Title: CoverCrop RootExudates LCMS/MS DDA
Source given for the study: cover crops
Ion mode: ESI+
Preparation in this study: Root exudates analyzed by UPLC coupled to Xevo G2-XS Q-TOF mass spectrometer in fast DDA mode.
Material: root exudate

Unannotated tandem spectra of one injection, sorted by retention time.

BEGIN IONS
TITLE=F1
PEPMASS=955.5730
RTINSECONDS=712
233.9190 5
259.1442 5
350.0650 5
466.1859 4
561.3485 4
620.7587 5
677.3965 6
769.4507 6
793.4327 4
849.4840 4
850.9602 4
910.4037 4
920.4751 5
936.5461 4
938.2455 4
955.5617 100
END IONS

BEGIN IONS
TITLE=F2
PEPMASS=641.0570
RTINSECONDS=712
103.0786 11
177.1151 14
245.0987 17
253.1907 14
255.1753 29
256.2322 11
283.2639 100
309.1119 13
316.9750 11
327.1947 11
341.2371 14
378.8874 12
393.2164 12
427.2830 10
442.9104 21
460.2566 11
501.3765 24
574.1903 32
595.2925 11
601.1162 11
606.4387 12
624.4547 12
633.3963 18
634.4541 12
635.9809 11
END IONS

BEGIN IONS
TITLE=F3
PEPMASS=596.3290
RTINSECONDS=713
131.0674 33
167.0957 30
168.1013 29
177.0970 41
202.9301 29
245.0251 38
261.1038 38
329.1621 38
367.1972 43
401.2880 54
402.3150 32
435.4032 56
453.2675 32
474.7803 100
524.9965 29
531.3146 30
537.3339 43
538.8099 32
550.5269 38
554.3643 79
555.3700 29
561.1500 30
569.6841 32
577.7053 79
585.2076 29
END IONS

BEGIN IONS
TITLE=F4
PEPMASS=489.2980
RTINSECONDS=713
90.9730 45
109.0962 100
184.8900 43
196.1670 50
200.8612 43
211.1869 41
220.9468 45
231.1025 41
234.1102 50
275.0939 41
311.1868 43
367.1049 64
370.3186 55
399.0804 48
409.0837 41
448.1922 48
448.2280 84
449.2094 43
449.2889 93
449.3060 41
471.4751 45
END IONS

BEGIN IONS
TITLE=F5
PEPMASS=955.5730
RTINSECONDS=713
281.0955 10
520.7111 17
522.3776 9
546.9985 10
554.8564 10
572.9301 9
637.3087 27
637.4796 9
642.6053 15
712.2325 11
730.0718 12
780.8646 10
890.0154 9
955.5766 100
END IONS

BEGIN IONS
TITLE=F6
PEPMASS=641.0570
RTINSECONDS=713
189.0904 4
189.1006 3
239.2374 3
259.1365 3
283.2658 100
284.2676 25
284.2863 7
355.1417 4
455.2125 4
519.3843 3
601.1873 4
641.0621 41
END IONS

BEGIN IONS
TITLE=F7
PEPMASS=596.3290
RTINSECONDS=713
113.1337 62
182.1682 54
184.0839 77
216.9338 51
227.2002 46
250.0138 46
265.1754 49
325.0339 72
354.0992 56
365.2589 49
368.1890 51
394.1602 72
406.0339 87
442.2943 64
461.2821 46
465.0454 54
478.2836 46
515.2478 100
528.9999 54
537.2527 46
538.3077 59
547.4888 49
550.7350 56
554.6696 56
554.8680 51
556.3571 72
560.3926 54
566.3454 82
END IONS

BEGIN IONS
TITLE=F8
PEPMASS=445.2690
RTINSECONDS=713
73.0444 19
123.1180 23
128.1033 16
133.9935 14
134.1056 15
139.0139 14
147.0666 72
148.0653 20
161.1345 17
170.1066 28
180.8882 14
207.0291 14
209.0154 29
225.0322 37
225.0659 14
254.9640 15
286.0545 16
295.1925 19
301.8038 14
321.1344 18
322.2733 24
324.9791 30
329.7296 23
341.0103 100
341.0293 70
342.0175 84
343.0029 19
343.1277 20
364.2665 16
390.2377 17
404.2171 42
405.2026 15
405.2216 21
405.2410 33
415.2924 15
428.3615 17
END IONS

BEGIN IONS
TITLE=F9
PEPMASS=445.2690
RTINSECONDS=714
73.0494 14
81.0321 14
145.0958 15
147.0623 32
147.0703 33
148.0680 19
148.0747 17
160.0829 16
182.1544 18
186.0706 14
187.0434 15
190.1533 20
205.0365 15
207.0467 25
208.0224 15
210.0151 14
223.0677 17
233.9697 16
305.0020 15
305.1040 14
305.9695 14
324.9882 34
326.0040 14
341.0138 100
342.0205 40
343.0114 20
358.2075 17
365.2042 15
367.1206 18
400.3381 18
404.2499 18
405.2004 14
406.2275 28
406.3241 14
END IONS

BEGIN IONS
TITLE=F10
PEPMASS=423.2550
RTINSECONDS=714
89.0673 100
95.0531 21
105.0688 27
117.0618 33
125.0674 23
135.0756 21
137.0514 26
138.0341 40
143.0162 24
157.0403 28
173.0267 27
189.0894 22
189.0959 44
213.1229 22
217.1146 23
220.1580 23
227.0065 40
235.1003 41
240.2331 35
241.1185 23
255.0827 24
263.7060 21
271.0953 23
322.2866 35
325.2210 49
327.1412 28
341.0118 53
383.1949 22
383.2147 44
383.2451 23
383.2651 23
383.2964 24
406.2382 23
423.2577 21
END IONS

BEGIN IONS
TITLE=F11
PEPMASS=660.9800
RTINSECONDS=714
115.0828 46
133.0887 43
151.0851 52
177.1149 74
200.1322 52
233.1730 52
251.1980 70
337.3360 50
351.2480 65
365.2130 50
370.8397 98
396.9020 46
488.2757 65
489.2560 50
493.1133 46
503.2307 43
507.3744 52
523.8994 43
541.4197 59
545.3505 100
589.4059 70
597.2457 52
605.0748 43
641.4012 96
END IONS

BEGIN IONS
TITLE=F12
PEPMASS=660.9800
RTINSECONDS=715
113.0624 65
117.0931 46
161.1296 37
198.9776 58
217.0899 40
279.1755 40
308.3003 100
329.8338 44
429.2881 40
458.3968 69
473.3393 42
527.4818 46
536.3502 46
567.3310 42
577.2874 56
580.3195 40
583.2879 42
587.3915 92
617.4263 40
620.2685 46
623.9005 62
632.3748 83
656.0316 60
END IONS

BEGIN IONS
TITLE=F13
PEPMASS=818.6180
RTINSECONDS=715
89.0588 5
117.0934 6
133.0806 18
133.0875 39
135.0842 13
159.1102 5
178.1124 5
212.9259 6
219.1234 8
221.1390 6
223.1537 5
277.2090 7
299.2964 16
309.1882 8
343.3173 12
343.3322 6
385.1278 6
387.3579 6
485.3092 9
554.9932 6
601.3234 6
652.3585 6
676.8605 6
713.5662 10
717.8990 7
725.4685 7
752.4953 12
759.3885 7
774.2126 6
777.5891 12
782.4243 6
799.4185 16
800.5154 7
801.6025 16
801.6248 9
818.6121 100
END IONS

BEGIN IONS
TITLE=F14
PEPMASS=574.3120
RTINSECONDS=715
133.0883 26
175.1160 20
190.1201 27
221.1299 24
227.1989 21
236.0672 24
264.1636 33
266.0045 26
312.8203 26
315.1622 20
317.9032 22
332.2636 48
343.1806 20
374.2177 23
442.7933 40
475.4286 26
477.0636 36
477.1171 24
509.2729 52
510.2790 31
514.4460 43
516.2824 100
516.7844 42
516.8018 36
523.3018 47
539.3613 50
546.2922 21
546.7958 22
546.8089 71
END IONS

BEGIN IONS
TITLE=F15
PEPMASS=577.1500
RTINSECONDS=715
102.0636 43
232.0750 45
247.1343 43
253.9697 43
287.8971 43
301.1957 60
319.9604 50
341.2161 71
367.1993 100
367.2708 48
394.1955 60
420.9496 52
428.2673 45
491.3152 57
502.2693 50
513.2788 67
517.2861 48
519.3379 45
537.3158 50
559.3584 45
END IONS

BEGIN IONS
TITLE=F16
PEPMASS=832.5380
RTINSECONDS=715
147.1022 3
221.0907 3
243.2165 2
263.1868 2
282.0498 2
283.0582 2
293.1406 2
297.0901 3
355.0533 7
355.0725 3
356.0821 5
369.2360 2
415.0287 2
415.3229 2
425.1876 2
429.1019 2
451.2722 3
465.3255 2
537.2748 2
572.4738 3
573.3925 2
575.3394 3
579.1363 2
645.4166 2
660.2642 2
708.4027 3
757.5423 3
787.2332 2
828.9125 3
832.5492 100
END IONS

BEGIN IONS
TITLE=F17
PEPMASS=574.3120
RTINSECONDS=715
59.0497 48
145.0580 45
231.1297 32
237.1417 38
279.0175 29
285.1831 30
329.2403 48
334.9452 52
352.2357 36
410.1975 61
463.2886 29
466.7652 29
476.3510 39
489.2287 39
516.2662 29
516.2947 35
520.4355 33
523.3016 29
524.8127 100
534.3544 39
544.5681 29
546.2977 39
557.3307 38
565.8143 32
END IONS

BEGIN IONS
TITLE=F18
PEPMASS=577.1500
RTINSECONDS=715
109.1040 50
126.1024 60
180.1350 45
181.0405 47
189.0731 100
204.1803 80
293.0906 50
293.1770 45
293.1986 94
293.2125 50
301.0725 50
307.1959 90
375.1737 62
387.1607 62
393.4409 67
404.2467 47
405.2150 62
454.7608 45
472.8513 55
496.3618 60
515.3728 47
531.0425 45
537.3443 50
545.3752 57
549.3273 90
END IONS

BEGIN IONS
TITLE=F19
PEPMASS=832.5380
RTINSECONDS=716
131.0681 2
221.0883 2
281.0503 3
281.0650 3
281.2085 3
355.0633 12
355.0767 3
357.0748 4
361.2231 3
370.1133 3
370.1284 3
466.9802 3
577.1251 3
578.1204 3
578.9911 2
579.8466 4
614.2415 3
618.6996 2
648.9193 2
700.2792 2
703.3110 2
707.4007 3
719.3609 7
729.5543 3
733.8802 2
785.3915 2
793.2933 2
828.9241 3
832.5422 100
END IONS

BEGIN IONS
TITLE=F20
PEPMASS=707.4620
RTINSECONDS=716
131.0681 2
133.0891 3
258.1508 3
290.9543 3
309.1845 2
367.1991 3
422.2744 3
428.3621 2
429.1875 2
434.3596 8
436.8668 3
468.2810 3
480.3709 3
496.3416 5
530.2879 4
554.5065 3
571.7866 2
623.3197 3
629.4878 4
660.3011 4
667.3254 2
678.4547 5
678.5694 3
679.4525 2
687.4240 2
691.4161 5
694.7095 4
707.4720 100
END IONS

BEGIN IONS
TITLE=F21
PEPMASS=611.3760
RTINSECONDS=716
113.1399 3
133.0863 3
221.1430 7
233.0755 4
283.2664 3
284.2746 6
311.0099 4
375.0010 3
377.1796 4
383.1643 3
389.3250 10
397.0812 4
403.2284 5
423.2773 3
430.2680 3
468.3132 3
475.2695 4
490.9473 3
491.2672 3
508.0158 3
527.4997 4
536.3745 5
543.2574 3
546.2757 4
552.5522 5
571.1968 5
571.3032 4
611.3823 100
END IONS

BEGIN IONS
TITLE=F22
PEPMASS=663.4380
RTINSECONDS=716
147.0672 2
164.0251 5
173.1174 2
215.0509 2
270.1848 2
279.1274 3
279.2712 2
343.2173 2
367.2840 3
367.2970 2
374.2100 3
408.1992 3
461.1517 3
523.4780 2
523.4910 2
542.8815 3
546.3552 3
589.4017 4
603.4678 2
621.3292 7
627.4083 4
632.5929 2
647.0740 3
655.9772 2
663.4463 100
END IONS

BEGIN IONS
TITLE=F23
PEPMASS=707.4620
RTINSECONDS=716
173.1182 2
267.0695 2
267.2725 2
275.1371 2
367.1998 2
367.9016 2
370.9014 2
379.0065 3
392.4265 2
403.0281 2
448.2138 2
491.2740 2
496.3094 2
503.1633 2
549.2810 2
597.4466 2
608.9317 2
609.2441 2
611.4816 2
616.4135 2
622.4908 4
625.9584 2
630.3748 2
631.4413 2
646.7446 2
647.4636 2
661.4244 2
663.4807 2
673.0342 2
675.3192 2
677.9375 3
678.4398 4
678.9471 2
679.2794 2
693.9991 2
707.4666 100
END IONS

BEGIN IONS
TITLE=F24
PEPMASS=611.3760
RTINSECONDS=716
81.0693 37
82.9501 24
102.0636 24
166.0945 37
175.0384 24
192.1662 26
197.0855 82
227.0585 55
236.1225 26
256.2463 100
272.9603 24
283.2660 68
284.2637 51
327.1354 24
353.1192 41
367.1384 25
383.7440 30
434.2889 37
462.1541 30
495.2290 26
496.3715 34
526.0992 33
527.3303 51
544.2901 33
552.3638 38
560.7304 26
561.4179 39
563.3412 24
572.2385 36
572.3845 26
573.2338 68
576.3832 25
592.0620 37
END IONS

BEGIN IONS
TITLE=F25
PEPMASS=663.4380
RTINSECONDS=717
111.1249 12
135.1121 2
144.0825 4
164.0005 2
248.1110 2
249.8834 3
259.1184 2
263.0209 2
289.1932 2
291.2119 2
320.2329 2
355.0915 4
365.0910 2
367.3026 2
413.8862 2
433.2425 2
495.2408 2
495.2708 2
498.2894 2
523.4705 14
523.4893 4
528.8376 2
539.2790 2
573.4177 2
595.4583 5
618.5503 3
621.3395 6
622.3445 2
626.8671 2
627.9390 3
628.3922 2
641.0703 3
641.4100 2
641.4280 7
646.3853 2
663.4461 100
END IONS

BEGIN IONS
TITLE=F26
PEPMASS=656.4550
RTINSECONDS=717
89.0586 51
99.0824 36
101.1002 44
115.0772 81
117.0912 37
117.1024 75
145.1116 64
152.0747 51
161.0250 34
175.1336 34
203.1439 37
206.0984 34
214.1558 42
330.1002 34
360.7878 39
403.1949 37
418.3764 44
432.2069 36
436.8201 42
439.3089 76
458.8984 34
482.7923 34
485.0150 42
498.8237 47
525.8625 100
539.2001 36
543.0594 68
544.3251 76
556.3588 36
575.1100 49
609.9240 34
623.3341 36
627.4130 34
627.9248 93
639.3666 36
641.5399 39
END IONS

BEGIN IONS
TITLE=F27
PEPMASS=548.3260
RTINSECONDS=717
115.0768 21
137.0429 20
137.1387 33
142.1276 29
145.0562 23
163.1488 63
167.1230 22
208.1764 21
227.1971 59
227.2064 100
239.2412 27
265.8297 27
279.0955 21
291.2607 29
297.3055 22
307.1505 20
352.1850 20
372.3339 22
383.3512 31
391.0716 22
415.3241 66
416.6875 22
425.2961 20
464.3250 21
483.3018 27
507.2780 45
507.3482 21
531.3702 21
END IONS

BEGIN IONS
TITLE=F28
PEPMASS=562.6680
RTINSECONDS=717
95.0817 42
107.0838 49
107.9640 49
137.1296 44
140.0673 49
164.9594 40
204.9774 40
215.0999 40
227.2115 82
255.2407 60
265.2615 49
267.2607 47
273.0945 56
280.0761 49
286.1976 100
311.1501 44
335.2098 40
342.8617 53
349.1952 40
353.1263 51
369.1326 42
388.0630 62
391.2876 42
439.7871 40
439.8027 47
448.2225 40
450.7021 42
520.3461 49
522.2605 47
524.8181 89
541.3094 53
545.3775 44
END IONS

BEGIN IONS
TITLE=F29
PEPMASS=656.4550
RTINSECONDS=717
73.0290 32
116.0857 50
117.0886 100
133.0901 75
144.0620 38
145.1033 50
158.0917 52
166.0716 33
166.1103 82
170.1114 45
175.1431 40
206.1120 47
217.0874 45
226.9576 35
233.1792 37
260.1743 33
281.0644 42
281.8430 63
329.2244 48
335.3479 42
367.1964 68
382.2129 43
385.1781 40
438.2698 55
469.3837 35
491.3943 55
502.9234 37
518.2985 33
520.7985 33
529.6650 62
572.1926 35
577.3586 47
611.3027 40
614.6863 50
627.4180 33
656.4648 81
END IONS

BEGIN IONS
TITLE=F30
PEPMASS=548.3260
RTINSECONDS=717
97.0697 24
109.1059 26
117.0910 28
129.0204 22
149.1327 26
181.0809 21
207.1298 29
209.0961 40
235.0187 23
263.0237 33
270.1383 33
280.1461 31
291.2483 23
300.2066 57
332.0098 27
367.1855 22
367.2481 22
376.3068 21
377.2739 23
383.1746 47
402.2119 34
422.1698 30
425.0977 26
452.2689 29
467.6884 23
468.3618 50
488.2517 38
501.4840 24
501.5771 24
505.3002 24
548.3229 100
END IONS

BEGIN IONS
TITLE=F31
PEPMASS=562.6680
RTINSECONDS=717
81.0742 75
121.1032 43
139.1086 63
162.0242 55
177.1580 45
209.0871 49
219.1654 57
223.1926 100
253.1534 41
263.1636 47
274.0819 57
291.2036 71
297.9577 51
329.2717 39
364.1794 47
389.4540 45
391.2333 51
404.2283 49
439.8050 45
441.8104 47
446.3244 49
448.2073 57
448.2276 61
492.4386 45
508.3429 45
521.3069 45
523.3029 51
553.2893 45
END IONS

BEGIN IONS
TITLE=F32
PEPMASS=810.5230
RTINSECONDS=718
82.9478 5
89.0585 3
140.0685 3
199.1377 4
245.1378 3
279.9561 4
328.1013 3
382.8347 3
454.0572 3
468.3811 3
478.3014 3
479.1042 3
512.3685 3
618.3474 5
645.4369 4
648.2708 4
653.9572 4
666.3158 3
672.3213 5
680.4316 3
707.5775 6
751.7952 3
762.9117 4
768.4468 4
774.4931 3
782.1559 5
783.4220 4
793.4182 4
810.5263 100
END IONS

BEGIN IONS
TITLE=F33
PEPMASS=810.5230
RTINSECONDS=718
140.0669 4
159.1460 9
162.0729 4
163.0800 5
199.1443 6
291.1935 5
393.3360 6
403.1123 5
420.8869 4
431.2073 14
448.2138 4
459.2909 8
567.9804 6
588.2050 5
640.9911 5
662.5355 5
664.2641 6
711.9382 7
721.3596 8
733.8824 7
759.5479 6
768.5506 11
807.2509 11
810.5293 100
END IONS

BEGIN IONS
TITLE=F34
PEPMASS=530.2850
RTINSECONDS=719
103.0812 17
111.0432 12
149.0928 10
152.1404 13
223.8919 11
239.0753 23
259.1332 12
259.1749 12
273.0549 10
277.1611 10
306.2890 23
312.1223 13
354.2164 17
374.3078 12
400.4780 10
403.3587 12
408.2510 19
417.2745 12
448.1982 24
448.2240 100
449.1471 17
449.2049 22
472.2609 23
472.7671 17
484.2777 15
489.3135 13
490.3261 10
503.3030 11
512.4356 12
520.3877 10
END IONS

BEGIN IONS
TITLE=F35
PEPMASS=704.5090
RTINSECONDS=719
87.0498 7
111.0809 5
113.0536 5
115.0623 4
115.1096 5
157.0865 5
186.1266 5
217.0844 5
307.2604 6
334.1977 6
356.2010 4
380.2029 6
427.2692 8
535.3970 4
542.4534 5
563.5024 100
564.5068 44
564.5283 22
576.3947 6
606.5092 5
620.0941 5
626.9716 4
659.0610 4
665.3285 6
690.7073 4
704.5052 9
END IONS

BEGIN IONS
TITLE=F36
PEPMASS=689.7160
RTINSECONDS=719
88.0761 8
113.0618 8
113.0683 10
115.0740 6
133.0821 12
151.0804 6
163.0946 6
185.1122 8
207.0222 7
239.2446 7
306.1446 6
373.2170 8
380.2789 9
396.2598 6
399.2164 18
448.4095 6
484.3717 6
503.3185 19
527.4401 5
546.8325 7
549.4442 14
549.4928 100
550.5040 20
551.3389 14
563.3266 6
605.3959 7
606.3527 7
621.3970 5
643.7429 6
657.4235 6
666.3890 6
679.4360 7
689.7220 13
END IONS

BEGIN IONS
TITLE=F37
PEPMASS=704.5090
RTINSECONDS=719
117.0881 6
142.0237 5
153.0742 6
184.0718 6
188.1041 5
189.0760 8
212.1334 7
244.1603 13
245.0916 6
247.1821 7
251.2417 8
315.2343 6
320.9541 6
343.2206 11
371.1013 6
372.1864 8
426.2820 6
451.1715 6
468.1459 9
506.4629 6
515.9630 10
516.2696 6
542.4248 8
542.4541 6
563.3849 6
563.5108 100
564.5088 38
564.5198 18
564.9078 5
565.4120 14
620.4052 6
646.9084 8
687.3488 5
687.4016 10
687.4821 6
690.6427 6
END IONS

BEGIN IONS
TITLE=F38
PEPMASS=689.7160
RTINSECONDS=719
103.0693 5
161.1344 7
185.1162 9
186.1236 6
193.1283 6
235.1709 6
244.1703 10
250.8732 10
274.1729 6
290.2184 6
315.1882 8
347.8661 8
353.2227 8
371.2346 5
399.1939 6
417.1290 7
432.9942 8
447.2863 11
467.2579 7
487.3232 6
517.0464 5
519.2390 8
549.4853 100
549.5128 20
550.5039 17
591.3994 6
618.4468 7
631.9295 7
654.3595 6
657.3973 11
662.4306 11
667.4498 5
682.3983 7
END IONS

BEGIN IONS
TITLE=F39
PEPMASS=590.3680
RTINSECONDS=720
114.0933 4
131.1040 4
152.1861 6
233.1863 5
247.1000 5
279.2413 5
334.0716 6
367.1723 4
368.9604 4
394.2423 5
415.2031 7
417.3408 6
448.2268 9
464.3007 5
477.2913 8
492.3838 4
506.3281 4
535.7473 4
545.3989 6
550.2924 5
550.3796 4
554.3683 5
554.8800 5
563.6973 15
572.2053 12
583.4389 8
590.3752 100
END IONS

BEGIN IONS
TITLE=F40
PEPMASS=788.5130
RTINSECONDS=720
173.1577 7
184.0786 4
231.2074 9
410.2185 4
425.2961 4
453.1799 3
455.2620 4
492.2031 6
556.3934 4
557.3485 3
565.2351 4
571.2014 5
587.3686 5
613.4403 6
632.3281 8
655.2375 4
699.2963 7
699.8715 5
708.0407 7
727.3993 5
740.3979 5
766.9306 6
788.5240 100
END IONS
